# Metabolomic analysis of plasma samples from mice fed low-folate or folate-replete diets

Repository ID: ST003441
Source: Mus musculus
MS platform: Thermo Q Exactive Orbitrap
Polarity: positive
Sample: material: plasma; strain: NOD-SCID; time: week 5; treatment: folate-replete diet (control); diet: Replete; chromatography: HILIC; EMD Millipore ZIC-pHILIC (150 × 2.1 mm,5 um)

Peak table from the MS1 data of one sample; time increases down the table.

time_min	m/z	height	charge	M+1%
5.37	135.107	2.4e5	-	-
5.37	228.098	2.3e5	-	-
5.37	74.096	1.8e5	-	-
5.37	391.960	1.2e5	-	-
5.37	237.123	1.1e5	-	-
5.37	84.508	1.1e5	-	-
5.37	455.188	6.5e4	-	-
5.37	116.016	6.3e4	-	-
5.37	836.544	6.1e4	-	-
5.37	315.253	5.6e4	-	-
5.39	276.196	4.9e5	-	-
5.39	212.178	1.7e5	-	-
5.39	132.066	1.3e5	-	-
5.39	200.128	7.6e4	-	-
5.39	275.164	7.1e4	-	-
5.39	156.102	7.1e4	-	-
5.39	181.097	7.0e4	-	-
5.39	144.928	6.2e4	-	-
5.39	186.149	6.2e4	-	-
5.39	86.951	6.1e4	-	-
5.39	168.102	6.0e4	-	-
5.39	244.933	5.4e4	-	-
5.41	126.074	2.5e5	-	-
5.41	144.066	1.8e5	-	-
5.41	138.043	1.3e5	-	-
5.41	148.087	7.4e4	-	-
5.41	243.149	6.5e4	-	-
5.41	167.045	5.5e4	-	-
5.41	181.122	5.4e4	-	-
5.43	336.193	1.1e5	-	-
5.43	96.064	9.8e4	-	-
5.43	166.144	6.7e4	-	-
5.43	322.910	6.6e4	-	-
5.43	190.117	5.8e4	-	-
5.43	536.166	5.8e4	-	-
5.45	439.185	8.6e4	-	-
5.47	268.140	9.8e4	-	-
5.47	166.117	6.0e4	-	-
5.49	405.199	2.0e5	-	-
5.49	148.097	1.7e5	-	-
5.49	185.092	6.1e4	-	-
5.51	159.113	7.7e4	-	-
5.51	236.916	5.7e4	-	-
5.53	135.096	2.4e5	-	-
5.53	326.844	7.6e4	-	-
5.53	186.185	6.8e4	-	-
5.53	258.109	6.6e4	-	-
5.55	303.228	6.7e4	-	-
5.55	248.164	6.3e4	-	-
5.55	804.550	5.7e4	-	-
5.55	120.056	5.4e4	-	-
5.55	135.110	5.1e4	-	-
5.57	215.035	1.2e5	-	-
5.59	102.066	5.6e5	-	-
5.59	262.165	4.8e5	1	14
5.59	98.071	2.9e5	-	-
5.59	182.027	8.6e4	-	-
5.59	122.071	5.3e4	-	-
5.61	324.845	1.9e5	-	-
5.61	322.847	1.2e5	-	-
5.61	416.028	7.4e4	-	-
5.61	239.994	6.6e4	-	-
5.63	121.072	3.0e5	-	-
5.63	221.035	1.2e5	-	-
5.63	521.330	8.3e4	-	-
5.63	113.090	6.1e4	-	-
5.65	135.060	1.4e5	-	-
5.65	749.275	9.8e4	-	-
5.65	223.033	6.7e4	-	-
5.67	146.060	1.3e5	-	-
5.67	371.217	1.0e5	-	-
5.67	522.379	5.4e4	-	-
5.69	514.312	6.1e5	1	30
5.69	192.066	4.1e5	-	-
5.69	132.097	2.3e5	-	-
5.69	136.076	1.9e5	-	-
5.69	231.074	1.3e5	-	-
5.69	135.061	1.1e5	-	-
5.69	988.851	9.7e4	-	-
5.69	154.123	8.5e4	-	-
5.69	146.118	7.9e4	-	-
5.69	252.997	7.6e4	-	-
5.69	94.065	7.2e4	-	-
5.69	84.396	6.3e4	-	-
5.71	676.207	6.4e5	1	45
5.71	370.233	3.1e5	1	20
5.71	135.097	1.9e5	-	-
5.71	361.139	1.3e5	-	-
5.71	990.865	8.9e4	-	-
5.71	235.050	8.8e4	-	-
5.71	127.050	8.4e4	-	-
5.71	387.153	7.8e4	-	-
5.71	86.075	7.5e4	-	-
5.71	84.508	7.3e4	-	-
5.73	176.066	3.3e5	-	-
5.73	228.123	1.2e5	-	-
5.73	86.118	7.0e4	-	-
5.73	986.836	6.0e4	-	-
5.73	520.340	5.8e4	-	-
5.73	120.066	5.3e4	-	-
5.75	133.099	1.4e5	-	-
5.75	153.091	7.7e4	-	-
5.75	87.510	6.7e4	-	-
5.75	179.064	6.6e4	-	-
5.75	259.104	5.8e4	-	-
5.75	284.124	5.7e4	-	-
5.75	226.119	5.4e4	-	-
5.77	138.116	2.5e5	-	-
5.77	129.066	1.8e5	-	-
5.77	116.107	1.2e5	-	-
5.77	828.751	6.9e4	-	-
5.77	244.118	6.4e4	-	-
5.77	210.899	6.0e4	-	-
5.77	169.086	5.8e4	-	-
5.77	444.270	5.2e4	-	-
5.78	129.105	2.4e5	-	-
5.78	221.092	2.3e5	-	-
5.78	134.106	1.7e5	-	-
5.78	187.058	1.4e5	-	-
5.78	212.080	1.2e5	-	-
5.78	132.109	9.0e4	-	-
5.78	123.081	6.6e4	-	-
5.78	234.918	5.6e4	-	-
5.78	125.073	5.4e4	-	-
5.78	112.076	5.4e4	-	-
5.80	173.129	1.5e5	-	-
5.80	167.034	9.2e4	-	-
5.80	155.082	6.4e4	-	-
5.80	184.108	5.3e4	-	-
5.82	210.113	1.1e5	-	-
5.82	84.396	9.9e4	-	-
5.82	848.766	6.9e4	-	-
5.82	146.977	6.7e4	-	-
5.82	370.052	5.5e4	-	-
5.84	229.118	1.1e5	-	-
5.84	732.552	7.9e4	-	-
5.84	525.375	7.6e4	-	-
5.84	227.139	6.3e4	-	-
5.84	194.137	5.8e4	-	-
5.86	85.028	5.4e5	-	-
5.86	212.080	1.5e5	-	-
5.86	116.017	6.8e4	-	-
5.86	142.050	6.1e4	-	-
5.88	151.144	4.2e5	-	-
5.88	164.071	1.0e5	-	-
5.88	244.133	7.5e4	-	-
5.88	133.101	6.4e4	-	-
5.88	902.815	6.4e4	-	-
5.88	185.092	5.7e4	-	-
5.90	212.105	4.0e5	-	-
5.90	204.045	2.9e5	-	-
5.90	205.121	2.7e5	-	-
5.90	100.112	1.4e5	-	-
5.90	899.787	9.4e4	-	-
5.92	204.199	3.1e5	-	-
5.92	102.091	1.5e5	-	-
5.92	240.142	1.5e5	-	-
5.92	212.033	1.1e5	-	-
5.92	226.107	1.1e5	-	-
5.92	84.508	9.1e4	-	-
5.92	98.984	9.0e4	-	-
5.92	322.910	8.3e4	-	-
5.92	318.300	5.5e4	-	-
5.94	391.960	1.0e5	-	-
5.94	250.988	1.0e5	-	-
5.94	106.086	8.7e4	-	-
5.94	115.123	8.5e4	-	-
5.94	619.185	8.4e4	-	-
5.94	705.582	8.3e4	-	-
5.94	331.222	8.3e4	-	-
5.96	172.170	4.6e5	-	-
5.96	246.134	7.8e4	-	-
5.96	144.927	6.6e4	-	-
5.96	280.121	6.5e4	-	-
5.98	186.113	1.5e5	-	-
5.98	123.117	8.7e4	-	-
5.98	837.615	7.2e4	-	-
5.98	785.649	5.9e4	-	-
6.00	144.102	3.5e5	-	-
6.00	167.082	2.5e5	-	-
6.00	160.133	1.6e5	-	-
6.00	204.156	9.7e4	-	-
6.00	204.090	9.0e4	-	-
6.00	212.165	8.4e4	-	-
6.00	136.108	6.9e4	-	-
6.00	162.022	6.4e4	-	-
6.02	84.044	5.7e5	-	-
6.02	128.954	2.2e5	-	-
6.02	123.964	1.7e5	-	-
6.02	250.074	1.5e5	-	-
6.02	271.140	1.3e5	-	-
6.02	184.058	1.2e5	-	-
6.02	121.028	1.0e5	-	-
6.02	139.087	8.3e4	-	-
6.02	150.055	7.2e4	-	-
6.02	243.149	6.6e4	-	-
6.02	127.074	6.1e4	-	-
6.04	168.090	4.6e5	-	-
6.04	182.085	1.1e5	-	-
6.04	239.149	8.8e4	-	-
6.04	87.511	8.6e4	-	-
6.04	212.061	7.6e4	-	-
6.04	115.087	7.4e4	-	-
6.04	165.088	6.8e4	-	-
6.04	169.122	6.1e4	-	-
6.04	190.117	6.0e4	-	-
6.06	777.243	1.3e5	-	-
6.06	156.102	1.0e5	-	-
6.06	168.066	6.4e4	-	-
6.06	322.847	6.2e4	-	-
6.08	193.155	2.3e5	-	-
6.08	394.189	1.4e5	-	-
6.08	190.098	1.3e5	-	-
6.08	168.077	1.2e5	-	-
6.08	91.107	1.1e5	-	-
6.08	168.113	9.2e4	-	-
6.08	438.179	7.3e4	-	-
6.08	98.060	6.7e4	-	-
6.08	125.096	5.6e4	-	-
6.10	212.087	5.5e5	-	-
6.10	212.175	2.7e5	-	-
6.10	138.116	2.1e5	-	-
6.10	126.091	1.5e5	-	-
6.10	137.040	1.2e5	-	-
6.10	84.508	1.1e5	-	-
6.10	224.128	5.8e4	-	-
6.12	212.105	5.8e5	-	-
6.12	118.052	3.5e5	-	-
6.12	118.080	2.7e5	-	-
6.12	132.107	2.0e5	-	-
6.12	132.098	1.9e5	-	-
6.12	132.095	1.6e5	-	-
6.12	184.108	1.4e5	-	-
6.12	400.182	1.4e5	-	-
6.12	382.877	1.3e5	-	-
6.12	132.062	1.3e5	-	-
6.12	763.595	1.1e5	-	-
6.12	221.035	1.1e5	-	-
6.12	396.168	1.1e5	-	-
6.12	163.075	1.0e5	-	-
6.12	195.123	9.6e4	-	-
6.12	393.291	9.2e4	-	-
6.12	462.146	8.9e4	-	-
6.12	119.035	7.7e4	-	-
6.12	90.066	7.6e4	-	-
6.12	189.123	5.9e4	-	-
6.14	118.082	6.4e5	-	-
6.14	103.955	3.9e5	-	-
6.14	332.096	3.5e5	-	-
6.14	270.091	3.4e5	-	-
6.14	813.619	3.0e5	-	-
6.14	754.286	2.9e5	-	-
6.14	159.028	2.1e5	-	-
6.14	353.207	1.7e5	-	-
6.14	185.092	1.0e5	-	-
6.14	168.102	1.0e5	-	-
6.14	171.076	1.0e5	-	-
6.14	218.139	8.6e4	-	-
6.14	833.586	8.3e4	-	-
6.14	136.063	8.1e4	-	-
6.14	248.164	8.0e4	-	-
6.14	387.153	7.7e4	-	-
6.14	102.063	7.2e4	-	-
6.16	138.043	4.2e5	-	-
6.16	559.150	2.8e5	-	-
6.16	176.066	2.7e5	-	-
6.16	136.022	2.5e5	-	-
6.16	428.204	1.8e5	-	-
6.16	211.169	1.6e5	-	-
6.16	110.071	1.4e5	-	-
6.16	119.092	1.3e5	-	-
6.16	371.315	1.3e5	-	-
6.16	210.079	1.2e5	-	-
6.16	400.887	1.1e5	-	-
6.16	152.082	9.9e4	-	-
6.16	84.396	9.8e4	-	-
6.16	745.275	8.4e4	-	-
6.16	229.118	7.6e4	-	-
6.18	118.053	4.4e5	-	-
6.18	400.244	3.3e5	-	-
6.18	121.966	3.0e5	-	-
6.18	135.096	2.3e5	-	-
6.18	132.097	1.8e5	-	-
6.18	86.098	1.5e5	-	-
6.18	171.117	1.1e5	-	-
6.18	416.028	8.6e4	-	-
6.18	292.066	8.3e4	-	-
6.18	98.984	7.1e4	-	-
6.20	365.207	4.0e5	-	-
6.20	733.254	2.1e5	1	55
6.20	137.041	1.8e5	-	-
6.20	755.290	1.5e5	-	-
6.20	191.169	9.6e4	-	-
6.20	138.066	8.5e4	-	-
6.20	127.050	8.2e4	-	-
6.22	119.083	3.8e5	-	-
6.22	136.097	2.1e5	-	-
6.22	235.165	1.9e5	-	-
6.22	203.184	1.1e5	-	-
6.22	280.162	9.5e4	-	-
6.22	71.085	8.0e4	-	-
6.22	152.071	7.6e4	-	-
6.24	156.077	2.6e5	-	-
6.24	148.060	1.6e5	-	-
6.24	828.265	1.0e5	-	-
6.26	502.158	2.5e5	-	-
6.26	199.181	2.2e5	-	-
6.26	291.155	1.7e5	-	-
6.26	212.060	9.3e4	-	-
6.28	118.121	4.3e5	-	-
6.28	212.177	3.3e5	-	-
6.28	134.081	1.8e5	-	-
6.28	135.144	1.4e5	-	-
6.28	251.047	1.1e5	-	-
6.28	732.553	1.1e5	-	-
6.28	118.072	1.1e5	-	-
6.28	227.103	9.9e4	-	-
6.28	452.322	9.6e4	-	-
6.28	115.123	8.8e4	-	-
6.28	370.354	8.2e4	-	-
6.28	116.017	7.0e4	-	-
6.30	158.068	2.9e5	-	-
6.30	416.028	1.4e5	-	-
6.30	211.980	1.4e5	-	-
6.30	212.113	1.3e5	-	-
6.30	245.150	1.3e5	-	-
6.30	705.581	1.2e5	-	-
6.30	139.087	1.1e5	-	-
6.30	366.210	1.0e5	-	-
6.30	84.508	9.5e4	-	-
6.32	215.103	1.6e5	-	-
6.32	207.103	1.5e5	-	-
6.32	84.081	1.3e5	-	-
6.32	166.123	9.9e4	-	-
6.34	257.149	3.9e5	-	-
6.34	193.095	2.1e5	-	-
6.34	194.022	1.9e5	-	-
6.34	212.077	1.3e5	-	-
6.34	251.000	1.1e5	-	-
6.34	155.075	8.3e4	-	-
6.36	189.067	2.8e5	-	-
6.36	212.082	2.8e5	-	-
6.36	151.058	2.2e5	-	-
6.36	265.035	1.8e5	-	-
6.36	107.065	1.7e5	-	-
6.36	125.107	1.6e5	-	-
6.36	811.666	1.5e5	-	-
6.36	267.134	1.2e5	-	-
6.36	228.232	1.1e5	-	-
6.36	166.053	1.1e5	-	-
6.36	265.155	1.0e5	-	-
6.36	393.290	9.6e4	-	-
6.36	506.206	8.6e4	-	-
6.38	84.285	2.2e5	-	-
6.38	735.571	1.4e5	-	-
6.38	81.045	1.3e5	-	-
6.38	74.024	1.3e5	-	-
6.38	475.132	1.2e5	-	-
6.38	422.184	1.2e5	-	-
6.38	87.510	9.3e4	-	-
6.38	91.140	9.0e4	-	-
6.38	144.077	8.9e4	-	-
6.40	745.218	4.0e5	1	48
6.40	142.065	3.6e5	-	-
6.40	205.107	3.3e5	-	-
6.40	140.044	3.3e5	-	-
6.40	160.076	3.2e5	-	-
6.40	524.371	2.5e5	-	-
6.40	134.031	1.5e5	-	-
6.40	842.245	1.0e5	-	-
6.40	217.994	6.6e4	-	-
6.42	158.068	4.7e5	-	-
6.42	117.057	3.6e5	-	-
6.42	771.240	3.5e5	1	38
6.42	460.148	2.1e5	-	-
6.42	135.107	2.0e5	-	-
6.42	253.007	1.5e5	-	-
6.42	431.169	1.2e5	-	-
6.42	275.164	1.0e5	-	-
6.42	787.662	9.7e4	-	-
6.42	171.109	9.2e4	-	-
6.42	150.108	7.6e4	-	-
6.42	86.951	6.6e4	-	-
6.43	143.073	6.2e5	-	-
6.43	188.062	6.0e5	-	-
6.43	155.069	5.2e5	-	-
6.43	416.184	4.1e5	1	32
6.43	188.138	3.0e5	-	-
6.43	115.054	2.8e5	-	-
6.43	767.228	1.7e5	-	-
6.43	283.074	1.5e5	-	-
6.43	587.307	1.4e5	-	-
6.43	396.168	1.3e5	-	-
6.43	170.118	1.3e5	-	-
6.43	91.139	9.8e4	-	-
6.43	127.050	9.8e4	-	-
6.43	336.193	9.6e4	-	-
6.45	130.065	4.9e5	-	-
6.45	147.063	4.7e5	-	-
6.45	188.003	3.3e5	-	-
